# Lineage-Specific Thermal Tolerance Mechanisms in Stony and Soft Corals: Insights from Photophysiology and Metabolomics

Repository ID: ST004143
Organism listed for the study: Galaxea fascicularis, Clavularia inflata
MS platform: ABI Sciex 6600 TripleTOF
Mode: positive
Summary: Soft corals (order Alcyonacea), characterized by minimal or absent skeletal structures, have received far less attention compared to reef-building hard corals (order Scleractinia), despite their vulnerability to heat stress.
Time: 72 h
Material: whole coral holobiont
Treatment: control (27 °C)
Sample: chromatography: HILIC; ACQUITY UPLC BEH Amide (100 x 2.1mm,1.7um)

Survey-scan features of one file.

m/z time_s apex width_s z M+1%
274.104 324 3.2e6 5 - -
162.085 324 1.8e6 3 - -
298.138 324 1.6e6 4 - -
142.050 324 1.2e6 6 - -
168.077 324 1.1e6 7 - -
215.104 324 1.0e6 15 - -
194.118 325 7.7e6 7 1 12
183.062 325 5.4e6 3 - -
190.107 325 4.9e6 15 - -
250.054 325 2.5e6 15 - -
276.155 325 1.6e6 3 - -
205.044 325 1.5e6 3 - -
564.765 325 1.2e6 6 - -
172.087 325 1.1e6 10 - -
118.086 325 1.0e7 11 - -
214.130 325 5.9e6 5 - -
186.112 325 1.8e6 5 - -
214.108 325 1.3e6 35 - -
148.043 326 7.4e6 5 - -
254.161 326 5.0e6 12 - -
216.123 326 2.2e6 5 - -
201.123 326 1.3e6 5 - -
76.076 327 6.0e6 5 - -
160.088 327 5.0e6 12 - -
244.166 327 2.2e6 3 - -
182.092 327 1.8e6 20 - -
291.130 327 6.3e6 11 1 10
306.155 327 2.9e6 5 - -
201.087 327 2.1e6 25 - -
160.133 327 1.9e6 6 - -
114.103 327 1.8e6 9 - -
272.036 327 1.3e6 12 - -
123.067 327 1.2e6 44 - -
199.098 327 1.1e6 34 - -
173.128 327 1.1e6 5 - -
311.183 327 1.1e6 3 - -
228.124 327 1.0e6 10 - -
99.067 328 2.2e6 21 - -
229.129 328 1.0e6 20 - -
152.074 329 5.4e6 3 1 18
183.076 329 3.0e6 6 - -
258.108 329 1.3e6 3 - -
196.097 329 2.1e6 4 - -
71.049 329 1.0e6 3 - -
177.126 330 1.2e7 4 - -
85.028 330 9.4e6 3 - -
291.166 330 1.2e6 5 - -
71.050 330 1.2e6 3 - -
143.081 331 1.0e7 4 - -
173.092 331 4.1e6 7 - -
292.114 331 2.9e6 7 - -
258.145 331 2.5e6 3 - -
229.168 331 2.2e6 3 - -
201.113 331 1.1e6 22 - -
175.108 331 4.5e6 4 - -
181.097 331 2.1e6 9 - -
102.066 331 2.0e6 18 - -
141.066 331 1.7e6 6 - -
152.082 331 1.3e6 25 - -
679.282 332 3.9e6 3 - -
112.062 332 3.7e6 9 - -
117.066 332 1.8e6 11 - -
377.138 332 1.6e6 9 - -
127.073 332 1.5e6 27 - -
73.076 332 1.2e6 14 - -
104.071 333 6.0e6 4 - -
131.082 333 4.7e6 11 - -
111.055 333 3.1e6 19 - -
100.112 333 1.6e6 5 - -
172.133 333 1.1e7 5 - -
365.105 333 9.8e6 3 1 13
126.077 333 8.3e6 5 - -
122.071 333 6.7e6 36 - -
120.066 333 5.2e6 4 - -
234.121 333 2.5e6 3 - -
172.084 333 1.9e6 5 - -
209.103 333 1.1e6 8 - -
96.056 334 4.9e6 19 - -
212.139 334 4.9e6 5 - -
162.085 334 2.2e6 13 - -
202.108 334 1.8e6 29 - -
159.067 334 1.1e6 13 - -
230.114 335 2.9e6 4 - -
163.098 335 2.3e6 50 - -
381.079 335 2.0e6 3 - -
129.066 335 1.6e6 5 - -
177.077 335 1.1e6 34 - -
178.097 335 1.0e6 15 - -
165.088 335 1.0e6 28 - -
248.139 335 4.6e6 7 1 13
135.067 335 2.4e6 44 - -
153.066 335 1.5e6 4 - -
85.051 335 1.3e6 30 - -
250.095 336 1.5e7 3 - -
344.218 336 1.1e7 4 1 16
126.077 336 9.9e6 7 1 8
288.131 336 9.2e6 3 - -
110.071 336 5.5e6 45 - -
244.142 336 4.6e6 3 - -
243.098 336 2.4e6 4 - -
199.108 336 2.4e6 4 - -
75.789 336 2.3e6 4 - -
295.154 336 2.1e6 6 - -
212.128 336 2.1e6 7 - -
145.108 336 1.8e6 5 - -
186.077 336 1.7e6 16 - -
158.071 336 1.4e6 23 - -
186.101 336 1.3e6 6 - -
285.145 336 1.3e6 3 - -
208.118 336 1.2e6 19 - -
329.151 336 1.1e6 3 - -
141.077 336 1.0e6 20 - -
169.097 336 1.0e6 5 - -
170.118 337 1.5e7 4 1 12
341.111 337 3.7e6 3 - -
150.077 337 2.2e6 26 - -
135.048 337 2.1e6 4 - -
172.097 337 1.1e6 4 - -
83.060 337 8.5e6 17 - -
131.082 337 5.4e6 13 - -
102.091 337 4.9e6 9 - -
112.062 337 3.9e6 7 - -
217.155 337 3.1e6 4 - -
187.144 337 1.4e6 5 - -
100.112 337 1.3e6 8 - -
264.134 337 1.2e6 5 - -
98.071 338 6.6e6 6 - -
186.113 338 4.5e6 5 - -
84.081 338 2.0e6 15 - -
193.120 338 1.5e6 3 - -
453.127 338 1.0e6 5 - -
200.032 339 1.3e7 11 - -
627.154 339 1.2e7 3 1 28
114.091 339 6.8e6 6 - -
218.150 339 5.8e6 3 - -
256.106 339 4.4e6 3 - -
703.223 339 2.5e6 7 1 34
201.123 339 1.7e6 5 - -
439.111 339 1.3e6 5 - -
587.175 339 1.2e6 9 - -
202.030 339 1.1e6 11 - -
198.112 339 1.0e7 4 1 9
94.930 339 1.0e7 3 - -
171.076 339 8.0e6 17 - -
665.110 339 1.8e6 3 - -
182.118 340 4.7e6 5 - -
412.764 340 1.8e6 7 - -
103.050 340 1.2e6 19 - -
176.092 341 9.2e6 5 - -
160.106 341 2.2e6 10 - -
96.928 341 2.0e6 6 - -
372.752 341 1.9e6 6 - -
592.191 341 1.2e6 11 - -
94.930 341 1.3e7 4 - -
314.788 341 5.5e6 7 - -
370.754 341 4.0e6 7 - -
148.097 341 2.2e6 10 - -
508.666 341 2.2e6 6 - -
177.088 341 1.2e6 11 - -
157.097 341 1.2e6 7 - -
289.139 342 8.7e6 5 1 12
232.110 342 8.0e6 5 1 13
452.700 342 3.9e6 6 - -
316.785 342 2.3e6 7 - -
590.612 342 2.0e6 7 1 26
299.183 342 1.6e6 5 - -
510.664 342 1.1e6 6 - -
132.077 343 1.4e7 3 - -
135.047 343 3.0e6 4 - -
454.698 343 2.4e6 6 - -
578.175 343 2.2e6 12 - -
215.139 343 1.5e6 3 - -
90.055 343 1.3e6 5 - -
550.677 343 1.1e6 8 - -
718.243 343 1.0e6 5 - -
132.102 343 4.2e6 5 - -
182.058 343 2.1e6 5 - -
106.065 343 1.7e6 3 - -
168.113 343 1.2e6 7 - -
238.144 343 1.1e6 5 - -
338.126 343 1.1e6 7 - -
121.089 344 1.4e7 4 1 8
244.129 344 3.1e6 5 - -
120.081 344 3.0e6 4 - -
197.129 344 2.8e6 4 - -
204.042 344 1.9e6 3 - -
200.128 344 1.6e6 15 - -
276.156 344 1.5e6 5 - -
167.083 344 5.3e6 4 - -
148.076 344 3.5e6 3 - -
210.112 344 2.0e6 6 - -
190.119 345 1.2e6 5 - -
436.726 345 1.1e6 9 - -
184.133 346 3.3e6 5 - -
186.123 346 2.4e6 3 - -
347.208 346 1.7e6 7 - -
182.117 346 4.9e6 4 - -
278.952 346 3.2e6 17 - -
226.119 346 3.0e6 3 - -
196.097 346 2.3e6 7 - -
376.929 346 2.0e6 13 - -
186.087 346 2.0e6 3 - -
294.929 346 1.4e6 13 - -
170.058 348 1.2e7 4 - -
133.099 348 9.5e6 3 - -
163.109 348 3.6e6 3 - -
117.055 348 3.5e6 4 - -
160.902 348 2.6e6 19 - -
190.144 348 1.8e6 3 - -
179.074 348 3.8e6 4 - -
85.028 349 8.8e6 5 - -
200.068 349 1.9e6 3 - -
280.950 349 1.2e6 13 - -
108.081 349 1.1e6 6 - -
163.110 350 1.1e7 3 - -
97.076 350 5.1e6 26 - -
134.060 350 2.8e6 3 - -
233.150 351 1.4e7 4 - -
203.139 351 6.1e6 3 - -
107.073 351 4.6e6 4 - -
191.074 351 3.9e6 3 - -
130.098 352 2.3e6 2 - -
173.082 352 2.1e6 17 - -
199.108 352 5.2e6 5 - -
199.071 352 5.1e6 4 - -
139.098 352 1.3e6 15 - -
184.084 353 7.3e6 5 - -
227.102 353 6.9e6 5 - -
209.092 353 6.8e6 4 - -
183.076 353 2.5e6 4 - -
181.097 353 2.1e6 5 - -
217.118 353 2.1e6 5 - -
166.074 353 1.8e6 4 - -
149.071 353 1.5e6 6 - -
185.092 354 5.8e6 7 - -
267.095 354 4.3e6 5 - -
197.092 354 3.6e6 5 - -
137.071 354 3.4e6 5 - -
200.116 354 2.1e6 4 - -
151.087 354 1.9e6 5 - -
159.076 354 1.1e7 5 - -
161.063 354 8.8e6 3 - -
160.133 354 4.3e6 3 - -
163.087 354 2.8e6 5 - -
274.122 354 2.8e6 3 - -
197.069 354 2.0e6 3 - -
110.060 354 1.5e6 5 - -
140.093 354 1.4e6 15 - -
158.012 355 2.3e6 15 - -
116.107 355 1.4e6 13 - -
300.192 356 1.3e7 3 1 15
83.060 356 9.6e6 21 - -
98.071 356 8.1e6 18 - -
111.067 356 4.1e6 32 - -
149.082 356 2.8e6 17 - -
195.076 356 1.9e6 3 - -
190.119 356 1.8e6 7 - -
130.098 356 1.7e6 5 - -
182.092 356 1.5e6 9 - -
144.066 356 1.5e6 9 - -
188.111 356 1.4e6 15 - -
152.082 356 1.2e6 9 - -
126.077 356 8.8e6 5 - -
214.144 356 3.7e6 7 - -
125.082 356 3.7e6 22 - -
134.071 356 3.5e6 17 - -
183.113 356 3.3e6 3 - -
113.071 356 3.1e6 16 - -
84.081 356 1.6e6 11 - -
171.113 356 1.6e6 3 - -
102.066 356 1.5e6 9 - -
329.058 357 1.3e7 10 1 15
192.112 357 6.7e6 17 - -
82.065 357 5.0e6 12 - -
217.154 357 2.4e6 3 - -
131.082 357 1.7e6 9 - -
200.093 357 1.6e6 14 - -
136.062 357 1.6e6 8 - -
100.112 357 1.5e6 12 - -
96.044 357 1.1e6 13 - -
174.076 358 7.6e6 4 - -
112.062 358 4.4e6 15 - -
95.060 358 3.3e6 19 - -
192.108 358 2.5e6 11 - -
101.079 358 1.4e6 8 - -
165.088 358 1.1e6 12 - -
148.097 358 8.6e6 9 1 9
128.071 358 4.0e6 9 - -
188.128 358 3.4e6 17 - -
216.123 358 2.7e6 4 - -
174.087 358 1.9e6 7 - -
126.066 358 1.8e6 14 - -
138.066 358 1.5e6 12 - -
157.061 358 1.5e6 5 - -
203.103 358 1.3e6 9 - -
137.082 358 1.2e6 9 - -
116.046 358 1.2e6 8 - -
199.098 358 1.2e6 13 - -
130.086 358 1.1e6 10 - -
151.098 358 1.1e6 11 - -
168.088 358 1.0e6 15 - -
159.113 359 4.8e6 5 - -
200.032 359 3.6e6 9 - -
201.088 359 1.5e6 8 - -
98.060 359 1.4e6 11 - -
173.092 359 1.2e6 6 - -
578.175 359 1.1e6 5 - -
365.105 360 1.3e7 3 1 11
381.079 360 1.2e7 3 1 16
190.144 360 5.2e6 7 - -
90.055 360 4.2e6 4 - -
177.087 360 2.7e6 10 - -
181.099 360 1.8e6 3 - -
111.092 360 1.8e6 12 - -
121.089 360 1.6e6 4 - -
166.052 360 1.3e6 12 - -
163.073 360 1.2e6 8 - -
127.087 360 1.2e6 11 - -
127.061 360 1.2e6 11 - -
425.114 360 1.1e6 3 - -
126.077 360 9.4e6 9 - -
171.076 360 8.0e6 18 - -
84.056 360 4.2e6 20 - -
125.071 360 2.8e6 11 - -
154.084 360 2.7e6 19 - -
136.087 360 2.6e6 11 - -
164.093 360 2.1e6 21 - -
114.066 360 1.7e6 11 - -
235.129 360 1.2e6 4 - -
161.093 360 1.1e6 6 - -
103.050 360 1.1e6 13 - -
191.074 360 1.1e6 6 - -
665.267 361 7.0e6 6 1 29
540.219 361 6.4e6 3 1 30
415.172 361 5.2e6 3 - -
679.282 361 5.1e6 7 1 39
359.181 361 4.2e6 5 - -
554.235 361 3.9e6 5 1 25
439.112 361 3.7e6 3 - -
453.127 361 3.3e6 4 - -
397.161 361 3.1e6 3 - -
549.220 361 3.1e6 3 - -
429.187 361 2.9e6 4 - -
87.055 361 2.8e6 15 - -
384.177 361 2.7e6 5 - -
383.145 361 2.6e6 3 - -
297.185 361 2.5e6 5 - -
175.098 361 1.9e6 9 - -
85.051 361 1.6e6 7 - -
473.213 361 1.4e6 4 - -
75.055 361 1.3e6 11 - -
186.077 361 1.3e6 13 - -
703.223 361 1.2e6 4 - -
91.050 361 1.2e6 7 - -
72.081 361 1.1e6 14 - -
116.071 361 1.1e6 8 - -
138.103 361 1.1e6 15 - -
244.093 361 1.1e6 6 - -
118.086 362 6.8e6 17 - -
98.072 362 5.7e6 4 - -
101.071 362 5.0e6 11 - -
117.066 362 4.8e6 5 - -
100.051 362 4.6e6 11 - -
275.124 362 4.5e6 4 - -
166.097 362 1.3e6 11 - -
272.125 362 1.2e6 3 - -
105.110 362 1.0e6 13 - -
99.055 362 6.5e6 42 - -
108.056 362 4.2e6 14 - -
204.087 362 3.3e6 4 - -
176.092 362 3.2e6 10 - -
111.055 362 3.0e6 15 - -
120.056 362 2.8e6 18 - -
99.067 362 1.9e6 10 - -
192.142 362 1.7e6 6 - -
123.067 362 1.6e6 13 - -
161.094 362 1.3e6 5 - -
319.150 362 1.0e6 3 - -
186.112 363 4.1e6 4 - -
150.078 363 2.3e6 18 - -
127.073 363 1.9e6 15 - -
97.040 363 1.3e6 13 - -
159.067 363 1.3e6 14 - -
170.118 364 7.6e6 3 - -
134.081 364 4.7e6 3 - -
216.098 364 2.6e6 5 - -
250.129 364 1.7e6 7 - -
144.077 364 1.6e6 4 - -
178.109 364 1.3e6 15 - -
158.071 364 1.1e6 12 - -
229.155 364 1.4e7 5 1 13
240.063 364 3.7e6 3 - -
222.133 364 2.7e6 4 - -
158.081 364 1.4e6 5 - -
153.077 364 1.4e6 11 - -
123.092 364 1.1e6 15 - -
184.097 365 9.3e6 3 - -
142.086 365 7.3e6 3 - -
129.055 365 2.2e6 3 - -
156.102 365 1.9e6 4 - -
